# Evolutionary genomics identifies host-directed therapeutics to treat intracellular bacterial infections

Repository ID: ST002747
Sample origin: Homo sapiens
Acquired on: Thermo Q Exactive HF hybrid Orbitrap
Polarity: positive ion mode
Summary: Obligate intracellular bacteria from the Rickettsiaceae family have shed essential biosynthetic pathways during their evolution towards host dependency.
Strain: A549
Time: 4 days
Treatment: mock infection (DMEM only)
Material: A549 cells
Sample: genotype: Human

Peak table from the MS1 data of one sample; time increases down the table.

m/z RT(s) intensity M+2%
491.852 79 2.6e5 -
187.133 80 1.2e6 -
387.267 80 4.3e5 -
166.050 80 9.5e5 -
394.907 80 4.2e5 -
231.159 80 4.0e5 -
240.144 80 2.6e5 -
306.191 80 2.6e5 -
117.102 80 1.6e6 -
103.087 80 6.2e5 -
386.874 80 5.7e5 -
473.812 80 2.5e5 -
74.060 81 1.5e6 -
307.132 81 6.6e5 -
215.011 81 4.6e5 -
318.886 81 1.0e6 -
284.207 81 9.5e5 -
255.042 81 9.3e5 -
360.213 81 7.0e5 -
115.088 81 6.3e5 -
289.121 81 3.5e5 -
206.102 81 3.4e5 -
320.884 81 3.3e5 -
96.081 81 3.0e5 -
221.138 81 2.5e5 -
128.143 81 2.5e5 -
172.097 82 2.7e6 -
212.164 82 2.5e6 -
90.055 82 1.9e6 -
162.076 82 1.3e6 -
213.148 82 5.8e5 -
214.077 82 4.8e5 -
216.159 82 2.9e6 -
198.149 82 2.7e6 -
317.189 82 2.1e6 -
153.127 82 1.3e6 -
284.058 82 1.2e6 -
267.180 82 1.2e6 -
135.117 82 1.2e6 -
261.127 82 1.1e6 -
247.111 82 9.2e5 -
337.121 82 8.7e5 -
270.042 82 8.4e5 -
97.065 82 8.2e5 -
202.144 82 7.6e5 -
234.133 82 7.1e5 -
275.142 82 6.8e5 -
276.144 82 6.8e5 -
167.107 82 6.7e5 -
227.127 82 6.5e5 -
115.075 82 6.0e5 -
185.117 82 5.9e5 -
235.117 82 5.9e5 -
183.102 82 4.8e5 -
181.122 82 3.7e5 -
77.039 82 3.5e5 -
241.143 82 3.4e5 -
292.175 82 3.2e5 -
113.060 82 3.0e5 -
290.160 82 2.6e5 -
247.129 82 2.1e6 -
129.102 82 2.1e6 -
229.118 82 1.8e6 -
165.112 82 1.7e6 -
387.224 82 1.4e6 -
226.165 82 1.3e6 -
226.128 82 1.2e6 -
238.165 82 1.1e6 -
329.153 82 1.1e6 -
158.118 82 1.0e6 -
191.091 82 1.0e6 -
182.139 82 1.0e6 -
156.102 82 9.6e5 -
102.055 82 9.0e5 -
174.112 82 8.8e5 -
296.170 82 8.7e5 -
373.208 82 8.2e5 -
184.133 82 8.1e5 -
335.222 82 7.4e5 -
314.181 82 7.0e5 -
107.085 82 6.5e5 -
305.095 82 5.7e5 -
153.091 82 5.7e5 -
169.122 82 5.6e5 -
288.199 82 5.4e5 -
550.628 82 5.2e5 -
205.143 82 4.9e5 -
125.096 82 4.9e5 -
91.054 82 4.8e5 -
101.060 82 4.7e5 -
155.107 82 4.4e5 -
98.060 82 4.2e5 -
262.165 82 4.2e5 -
132.077 82 4.2e5 -
143.107 82 4.1e5 -
111.080 82 4.1e5 -
140.107 82 3.9e5 -
154.086 82 3.7e5 -
109.101 82 3.6e5 -
166.086 82 3.4e5 -
